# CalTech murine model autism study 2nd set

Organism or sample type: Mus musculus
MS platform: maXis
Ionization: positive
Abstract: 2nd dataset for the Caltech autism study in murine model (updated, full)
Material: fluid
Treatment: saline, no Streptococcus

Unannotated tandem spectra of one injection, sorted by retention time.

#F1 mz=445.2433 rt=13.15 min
80.9476 (6), 162.0382 (3), 203.9947 (4), 240.8494 (4), 242.8461 (5), 264.3039 (9), 311.1085 (5), 333.1983 (4), 342.1910 (4), 354.7195 (10), 378.8142 (5), 384.2828 (5), 399.1375 (4), 399.2346 (24), 414.3977 (4), 415.2679 (7), 442.3351 (6), 443.2563 (7), 443.2944 (14), 443.3320 (18), 443.4332 (4), 445.2394 (100)

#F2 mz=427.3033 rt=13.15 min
133.9735 (3), 137.1353 (3), 183.8367 (7), 190.8969 (3), 190.9790 (4), 202.1042 (3), 226.9599 (4), 258.8858 (5), 281.8932 (2), 298.0211 (5), 311.2954 (5), 336.9448 (3), 373.8090 (4), 382.8619 (2), 384.2103 (4), 424.9958 (4), 425.1883 (5), 425.2202 (6), 425.2851 (6), 425.4183 (5), 425.6894 (3), 427.3013 (100)

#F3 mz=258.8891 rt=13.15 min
90.9768 (100), 122.9813 (7), 189.0038 (8), 197.0602 (8), 201.0782 (12), 245.0280 (8), 257.1324 (22), 257.2447 (5)

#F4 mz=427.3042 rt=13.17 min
80.9471 (5), 90.9709 (4), 127.1486 (4), 179.0627 (5), 184.8904 (5), 190.8994 (14), 226.9559 (4), 237.1116 (5), 335.1476 (4), 405.0031 (3), 425.0396 (3), 425.1985 (8), 425.2221 (10), 425.2955 (14), 427.3045 (100)

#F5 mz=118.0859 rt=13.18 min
116.9746 (16), 117.9459 (5), 117.9595 (6), 117.9790 (35), 118.0857 (100), 118.1069 (7)

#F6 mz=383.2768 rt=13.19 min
181.0849 (6), 216.8762 (6), 216.9209 (12), 225.0314 (8), 240.1468 (7), 264.2577 (6), 265.1336 (8), 281.1296 (6), 338.3409 (6), 342.9344 (10), 359.1930 (7), 362.9892 (5), 364.9740 (5), 379.9909 (5), 380.8459 (6), 381.1808 (6), 381.2310 (6), 383.2746 (100)

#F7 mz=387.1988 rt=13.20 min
216.9204 (4), 218.9254 (5), 232.1711 (7), 264.9598 (3), 283.1438 (2), 315.0448 (3), 339.2083 (3), 339.3447 (3), 341.2030 (12), 342.1969 (2), 349.2014 (4), 372.3043 (3), 383.3365 (9), 385.2038 (4), 385.2583 (31), 387.2004 (100)

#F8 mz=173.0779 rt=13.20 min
133.9305 (12), 151.9450 (9), 173.0807 (100)

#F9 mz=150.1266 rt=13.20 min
80.9487 (12), 82.9428 (5), 83.0612 (14), 91.0562 (8), 124.0585 (5), 135.1033 (16), 150.1263 (100)

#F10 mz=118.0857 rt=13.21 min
116.9653 (7), 117.0706 (12), 117.1376 (3), 117.9755 (18), 118.0863 (100), 118.1228 (13)

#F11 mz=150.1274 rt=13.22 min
91.0502 (18), 92.0554 (9), 97.1318 (16), 108.0535 (8), 150.1244 (100)

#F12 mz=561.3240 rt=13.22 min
454.8062 (4), 457.2586 (4), 559.3766 (81), 559.5167 (100), 561.3243 (70)

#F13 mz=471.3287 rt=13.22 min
80.9436 (3), 134.0128 (4), 136.1223 (4), 162.9988 (2), 283.1401 (3), 302.9684 (3), 307.2292 (3), 324.0976 (4), 339.2229 (5), 345.2265 (3), 354.9694 (3), 365.7366 (5), 401.2320 (4), 408.0470 (5), 428.9402 (5), 467.0836 (2), 468.3684 (2), 469.3249 (3), 471.3291 (100)

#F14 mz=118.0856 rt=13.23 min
101.0655 (8), 118.0863 (100)

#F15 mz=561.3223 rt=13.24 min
222.9755 (5), 310.3156 (6), 400.4344 (4), 457.2834 (9), 515.1370 (6), 515.2658 (4), 515.3250 (7), 537.7925 (4), 559.2754 (5), 559.3835 (82), 559.5184 (100), 561.3279 (80)

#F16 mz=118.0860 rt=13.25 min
95.9519 (8), 118.0859 (100)

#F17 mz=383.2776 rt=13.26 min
90.9729 (8), 145.0405 (7), 190.0829 (9), 198.0646 (10), 203.1345 (14), 314.9550 (9), 338.3480 (14), 354.2656 (14), 357.9610 (5), 381.3150 (12), 383.2764 (100)

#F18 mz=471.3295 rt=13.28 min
80.9526 (3), 101.0717 (3), 117.9599 (3), 164.9191 (4), 177.9861 (3), 216.2519 (3), 251.0905 (2), 260.0485 (2), 326.0893 (3), 336.1892 (2), 402.2175 (2), 427.0023 (1), 428.2677 (3), 429.0124 (1), 429.1418 (3), 468.2761 (3), 468.3555 (2), 469.0676 (2), 471.3285 (100)

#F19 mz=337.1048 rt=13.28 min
80.9475 (5), 220.8864 (7), 221.0772 (4), 226.9523 (7), 227.0835 (7), 276.1300 (7), 335.1942 (6), 335.2207 (12), 335.2804 (9), 337.1065 (100)

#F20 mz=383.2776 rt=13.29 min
80.9447 (6), 82.9440 (6), 113.0719 (6), 192.9082 (5), 203.1243 (8), 216.0200 (5), 216.9173 (10), 217.0500 (10), 236.9742 (4), 263.1638 (6), 304.9636 (4), 318.0177 (8), 325.1258 (7), 336.2829 (5), 341.1947 (6), 345.2723 (5), 381.1308 (5), 381.2569 (4), 381.3263 (8), 383.2731 (100)

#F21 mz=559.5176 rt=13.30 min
184.9766 (3), 216.9177 (3), 225.1049 (3), 226.1136 (3), 226.9536 (3), 279.1810 (4), 293.1782 (3), 363.1732 (4), 434.3601 (3), 445.0040 (3), 449.0249 (3), 457.2760 (6), 470.2270 (4), 513.3820 (3), 515.3147 (7), 515.3775 (3), 517.3157 (3), 520.9971 (3), 556.4141 (3), 557.2449 (3), 557.3672 (7), 559.5182 (100)

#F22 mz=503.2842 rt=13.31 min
80.9482 (5), 187.0014 (5), 203.1485 (4), 217.0743 (4), 239.2461 (3), 265.2498 (4), 266.0235 (5), 302.9808 (4), 333.8370 (4), 369.0080 (4), 380.2027 (6), 387.3079 (4), 454.9769 (5), 457.2481 (5), 457.2835 (15), 461.2347 (5), 490.5726 (4), 500.3596 (4), 500.5192 (4), 501.3088 (4), 501.3365 (10), 503.2825 (100)

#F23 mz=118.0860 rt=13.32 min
103.9549 (4), 118.0862 (100)

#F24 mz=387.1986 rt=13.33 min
97.1007 (4), 142.1267 (6), 145.0563 (6), 159.0728 (5), 216.9251 (4), 283.1539 (7), 298.1516 (6), 308.2489 (3), 317.1973 (5), 318.9992 (4), 337.0397 (5), 340.1465 (4), 340.2224 (5), 341.1902 (26), 342.1484 (7), 342.7727 (5), 343.9704 (4), 385.1729 (5), 385.2197 (11), 385.2575 (71), 387.1993 (100)

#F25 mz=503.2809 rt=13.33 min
85.1016 (3), 90.9801 (6), 123.1164 (4), 162.9958 (4), 181.1150 (4), 203.0217 (4), 208.8955 (3), 216.9245 (4), 259.1056 (4), 286.0663 (5), 286.8567 (3), 341.1901 (7), 359.1864 (4), 370.9005 (5), 434.2177 (3), 457.1930 (4), 457.2660 (13), 458.2806 (3), 459.2617 (3), 464.2217 (5), 501.3376 (9), 503.2805 (100)

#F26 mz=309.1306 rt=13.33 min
80.9473 (11), 98.9191 (7), 143.1283 (6), 151.1401 (6), 189.1691 (5), 223.1461 (7), 240.9702 (5), 242.0969 (6), 263.0156 (7), 266.0963 (6), 267.1486 (5), 268.3008 (7), 268.9975 (10), 294.2451 (6), 307.1110 (9), 309.1328 (100)

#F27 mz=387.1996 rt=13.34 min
80.9516 (7), 90.9742 (6), 118.9905 (4), 153.0307 (3), 184.8872 (3), 197.0764 (4), 210.1170 (3), 216.9044 (5), 216.9238 (5), 220.9377 (3), 274.1054 (4), 302.9825 (5), 318.9636 (3), 330.3526 (3), 341.1324 (4), 341.1949 (12), 347.2980 (5), 349.9887 (5), 352.3311 (3), 384.2722 (3), 385.2532 (52), 387.1980 (100)

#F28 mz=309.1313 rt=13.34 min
80.9494 (21), 90.9784 (6), 107.0707 (9), 111.1057 (6), 171.0954 (11), 175.0177 (12), 179.1136 (12), 217.0117 (7), 218.0951 (12), 242.1380 (8), 249.0471 (8), 269.3023 (8), 271.0973 (8), 309.1332 (100)

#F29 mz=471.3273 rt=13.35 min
135.0008 (4), 164.9059 (5), 205.0167 (3), 247.2379 (3), 283.1125 (4), 306.8176 (3), 372.0855 (3), 411.9483 (4), 425.2967 (3), 426.9848 (3), 430.9169 (6), 433.2066 (2), 435.9413 (3), 468.9901 (3), 469.2344 (3), 471.3293 (100)

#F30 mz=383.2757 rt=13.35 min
80.9492 (6), 82.9457 (8), 168.0728 (7), 179.1117 (4), 198.0807 (8), 216.9249 (17), 318.9919 (5), 321.3199 (4), 337.2280 (6), 337.8631 (5), 338.1345 (7), 338.3353 (6), 340.0238 (6), 344.1083 (5), 345.0667 (4), 381.2375 (5), 381.3041 (6), 381.3418 (7), 383.2762 (100)

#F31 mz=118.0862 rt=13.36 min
76.9326 (6), 106.0150 (7), 118.0835 (100)

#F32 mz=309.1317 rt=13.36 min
80.9474 (20), 82.9459 (14), 90.9745 (12), 123.1188 (11), 133.9730 (8), 138.8982 (6), 163.0731 (7), 184.0829 (7), 184.8845 (5), 307.1183 (6), 307.1746 (5), 307.2209 (9), 309.1286 (100)

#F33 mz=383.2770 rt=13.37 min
123.1189 (4), 132.9862 (6), 134.8707 (5), 135.0986 (6), 140.1423 (4), 218.9221 (8), 246.0308 (5), 259.0860 (7), 276.0045 (5), 294.1476 (4), 315.9733 (4), 338.3446 (6), 381.0313 (5), 381.1008 (5), 381.2477 (6), 383.2775 (100)

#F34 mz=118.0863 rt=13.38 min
116.9739 (21), 117.0613 (8), 117.9819 (18), 118.0862 (100), 118.1189 (9)

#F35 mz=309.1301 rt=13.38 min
80.9506 (6), 82.9415 (24), 83.0870 (13), 90.9776 (24), 138.9041 (8), 140.9093 (12), 239.1487 (8), 240.9647 (4), 252.1201 (14), 256.0181 (10), 268.3002 (7), 269.9731 (8), 284.9578 (10), 307.1855 (10), 309.1283 (100)

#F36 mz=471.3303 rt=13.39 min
80.9366 (5), 138.9099 (3), 184.8830 (3), 192.1134 (5), 206.8931 (4), 243.2833 (3), 267.0443 (6), 327.2158 (3), 339.1656 (3), 350.2700 (4), 369.2426 (4), 428.2780 (5), 429.2834 (3), 453.1894 (4), 454.0191 (5), 455.0020 (4), 466.6888 (4), 466.9952 (3), 468.9417 (3), 469.2204 (3), 469.3230 (4), 471.3304 (100)

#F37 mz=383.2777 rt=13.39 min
80.9447 (6), 87.0441 (19), 204.9831 (8), 216.9294 (19), 229.9077 (6), 237.0507 (5), 243.9416 (8), 277.8056 (6), 314.0444 (4), 315.3441 (4), 317.9296 (10), 339.2058 (5), 339.3503 (8), 341.1977 (7), 353.2160 (8), 365.2332 (8), 381.1256 (7), 381.2511 (11), 383.2768 (100)

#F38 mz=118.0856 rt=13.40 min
116.9691 (18), 117.1041 (6), 117.9786 (27), 118.0398 (5), 118.0871 (100), 118.1223 (14)

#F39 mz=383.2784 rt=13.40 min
133.0660 (44), 185.0866 (39), 189.0110 (30), 208.9062 (43), 211.0302 (35), 212.1019 (39), 216.9289 (46), 255.0663 (48), 281.0680 (39), 328.1223 (37), 339.0339 (65), 341.2042 (41), 347.0933 (61), 365.2262 (52), 381.1889 (100), 381.2637 (85)

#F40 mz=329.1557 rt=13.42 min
90.9744 (9), 116.9680 (5), 121.0605 (5), 123.0436 (4), 134.9963 (4), 159.9669 (5), 160.9662 (5), 201.1416 (5), 253.9017 (10), 263.8912 (11), 283.1668 (8), 284.8154 (6), 286.9955 (7), 289.1558 (4), 327.1711 (7), 327.2528 (5), 327.3817 (4), 329.1572 (100)

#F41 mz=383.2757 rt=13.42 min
80.9483 (12), 151.1488 (9), 200.0601 (7), 216.8840 (8), 216.9228 (8), 230.9483 (11), 232.0358 (10), 311.3065 (9), 315.0008 (7), 319.1089 (11), 337.2156 (7), 338.3448 (18), 341.1949 (21), 347.8551 (6), 365.2151 (8), 379.8151 (7), 383.2767 (100)

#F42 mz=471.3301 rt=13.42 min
80.9452 (3), 87.0396 (4), 109.0287 (4), 109.0921 (4), 115.9660 (3), 140.0650 (3), 184.8826 (3), 191.1844 (4), 216.7793 (3), 216.9204 (3), 255.1163 (4), 266.9836 (4), 276.8846 (3), 304.9557 (3), 325.1407 (3), 332.9464 (3), 405.9828 (3), 425.2978 (3), 437.7955 (4), 468.3558 (8), 469.3639 (4), 471.3288 (100)

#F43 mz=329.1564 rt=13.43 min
80.9480 (5), 90.9739 (18), 91.0542 (4), 116.9916 (4), 123.0440 (4), 133.9753 (5), 198.8746 (3), 208.9040 (5), 212.8776 (4), 229.1069 (5), 253.9033 (5), 263.8901 (4), 287.1127 (3), 289.2096 (5), 326.2774 (2), 327.2679 (5), 329.1595 (100)

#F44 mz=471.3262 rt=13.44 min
180.8741 (4), 190.8996 (4), 198.8819 (5), 216.9208 (4), 218.9189 (4), 242.9160 (3), 337.9969 (3), 388.9801 (5), 409.3482 (7), 413.1852 (3), 433.0034 (3), 433.4120 (4), 449.2650 (2), 465.0385 (4), 465.9470 (2), 466.1314 (2), 467.9851 (3), 468.3329 (5), 469.3112 (7), 469.3560 (3), 471.3299 (100)

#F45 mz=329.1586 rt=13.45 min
90.9763 (12), 146.8778 (4), 158.9670 (19), 190.9664 (5), 191.0398 (3), 230.8793 (4), 242.8675 (3), 282.2756 (6), 283.1428 (5), 284.1571 (6), 286.8085 (4), 288.1205 (3), 327.1800 (3), 327.2526 (3), 327.3683 (5), 329.1553 (100)

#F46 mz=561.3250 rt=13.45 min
158.9648 (5), 226.1181 (7), 373.0184 (4), 515.3201 (9), 558.3809 (4), 559.3795 (78), 559.5180 (100), 561.3286 (78)

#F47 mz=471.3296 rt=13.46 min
131.0914 (4), 133.9787 (4), 242.0703 (3), 269.2367 (2), 272.9760 (2), 311.1517 (2), 317.1663 (3), 337.0887 (4), 385.1219 (2), 396.8816 (2), 404.9751 (5), 407.3264 (2), 409.2126 (3), 427.2606 (2), 465.3039 (3), 466.7935 (6), 469.3095 (5), 471.3252 (100)

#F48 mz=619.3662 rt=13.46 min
157.1217 (6), 193.1408 (7), 223.1296 (4), 247.9362 (6), 266.1775 (8), 391.8972 (5), 428.2902 (7), 455.8139 (7), 482.8069 (7), 515.3213 (6), 516.3289 (8), 522.6064 (7), 527.3522 (7), 533.3889 (5), 536.9785 (5), 573.3718 (27), 615.5917 (8), 616.5856 (11), 617.1943 (5), 617.3739 (11), 617.4124 (17), 619.3716 (100)

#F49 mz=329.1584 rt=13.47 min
237.9015 (8), 239.2423 (9), 242.8697 (6), 244.8476 (9), 245.8779 (5), 258.9455 (11), 261.8860 (4), 262.8922 (10), 263.8540 (6), 263.8848 (9), 271.1205 (8), 283.0863 (8), 283.1370 (7), 283.1824 (5), 284.2354 (6), 286.0555 (7), 286.9790 (13), 303.6912 (6), 308.9860 (7), 327.2154 (6), 327.2668 (12), 329.1560 (100)

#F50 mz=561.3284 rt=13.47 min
89.0526 (4), 90.9770 (5), 281.2734 (4), 282.2786 (6), 357.1876 (5), 392.8012 (4), 392.9981 (4), 437.2045 (4), 461.0868 (5), 515.3206 (14), 516.3198 (6), 516.8940 (4), 521.6799 (4), 534.0366 (5), 536.3632 (4), 558.8484 (6), 559.2068 (5), 559.3276 (14), 559.3792 (89), 559.4460 (7), 559.5194 (60), 561.3253 (100)

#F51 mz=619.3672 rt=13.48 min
156.1334 (4), 196.0861 (4), 205.0915 (4), 316.2066 (4), 330.9354 (4), 349.9599 (4), 415.9990 (5), 517.3357 (4), 527.3553 (4), 539.9692 (4), 559.5293 (7), 561.3353 (5), 573.3793 (4), 574.9969 (4), 576.9299 (6), 615.5180 (4), 615.5760 (9), 616.5579 (5), 617.4012 (23), 617.5840 (5), 617.7438 (4), 619.3658 (100)

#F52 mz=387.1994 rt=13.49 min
80.9465 (4), 82.9420 (2), 120.9839 (5), 151.0802 (3), 216.1718 (3), 216.9241 (3), 217.0882 (4), 218.8808 (3), 218.9186 (6), 296.1891 (3), 318.9819 (3), 321.8048 (4), 329.1600 (4), 332.1323 (4), 341.1959 (12), 342.1913 (3), 369.1436 (4), 385.1231 (3), 385.1537 (3), 385.2126 (5), 385.2558 (37), 387.1980 (100)

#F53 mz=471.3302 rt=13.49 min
90.9713 (4), 135.0006 (4), 175.0348 (4), 175.1435 (5), 206.8726 (5), 206.9004 (3), 230.1130 (4), 233.1715 (5), 242.9871 (4), 246.9793 (3), 319.9521 (6), 371.2388 (3), 394.3629 (4), 400.9892 (4), 401.0947 (4), 406.9736 (4), 428.9459 (3), 468.1339 (4), 469.3042 (5), 469.3574 (7), 469.4589 (4), 471.3305 (100)

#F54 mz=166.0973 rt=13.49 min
125.1031 (9), 166.0984 (100)

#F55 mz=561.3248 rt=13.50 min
80.9476 (4), 132.9895 (4), 158.9642 (5), 282.2711 (5), 296.9406 (4), 301.1397 (5), 327.2006 (4), 411.2713 (5), 415.2237 (4), 457.2813 (6), 470.3195 (6), 490.9795 (4), 492.2627 (5), 502.1577 (4), 515.3193 (15), 516.3342 (4), 558.5584 (4), 559.3047 (10), 559.3826 (78), 559.4429 (14), 559.5156 (87), 561.3266 (100)

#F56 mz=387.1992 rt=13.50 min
153.0852 (3), 176.9601 (3), 185.9644 (4), 216.9203 (5), 216.9697 (4), 217.0672 (3), 218.9220 (5), 225.9135 (3), 238.9505 (3), 250.1124 (3), 252.8759 (3), 260.9831 (3), 279.2675 (3), 283.1477 (3), 289.1734 (4), 316.9918 (3), 341.1960 (6), 342.1978 (5), 371.3109 (3), 385.2033 (6), 385.2588 (44), 387.1988 (100)

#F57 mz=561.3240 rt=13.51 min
220.9059 (4), 226.1161 (5), 270.9740 (4), 280.2772 (8), 284.8150 (5), 310.2897 (5), 374.0107 (5), 415.2310 (5), 457.2668 (6), 515.3120 (5), 516.3234 (5), 519.2283 (4), 559.3794 (74), 559.5187 (96), 559.7358 (5), 561.3249 (100)

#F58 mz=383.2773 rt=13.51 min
80.9467 (7), 87.0429 (7), 208.9117 (6), 212.0230 (10), 222.0769 (8), 252.9758 (7), 273.0080 (11), 295.1985 (8), 303.3004 (4), 320.1820 (3), 322.9657 (5), 324.9667 (8), 325.1562 (7), 335.1895 (6), 338.9098 (5), 341.2465 (6), 345.0145 (9), 377.1752 (9), 379.3556 (5), 380.6789 (4), 380.9820 (6), 383.2771 (100)

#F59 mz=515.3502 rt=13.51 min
109.1037 (4), 138.9800 (2), 170.0175 (2), 173.8715 (3), 176.0230 (4), 177.0335 (2), 199.0249 (3), 204.1335 (2), 235.0860 (3), 303.1573 (2), 308.8070 (3), 329.0398 (3), 336.8111 (2), 443.9884 (4), 469.3487 (2), 489.9728 (3), 511.0432 (3), 512.3742 (4), 512.9829 (3), 513.3347 (3), 513.3812 (2), 515.3533 (100)

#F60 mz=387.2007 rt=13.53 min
80.9480 (3), 82.9455 (3), 95.0855 (4), 158.0236 (4), 216.9174 (4), 218.8479 (3), 218.9228 (3), 317.1306 (3), 317.1803 (3), 318.9916 (4), 329.9777 (4), 339.3472 (2), 341.1925 (17), 342.1960 (2), 381.4469 (3), 384.3432 (6), 385.2603 (59), 387.1991 (100)
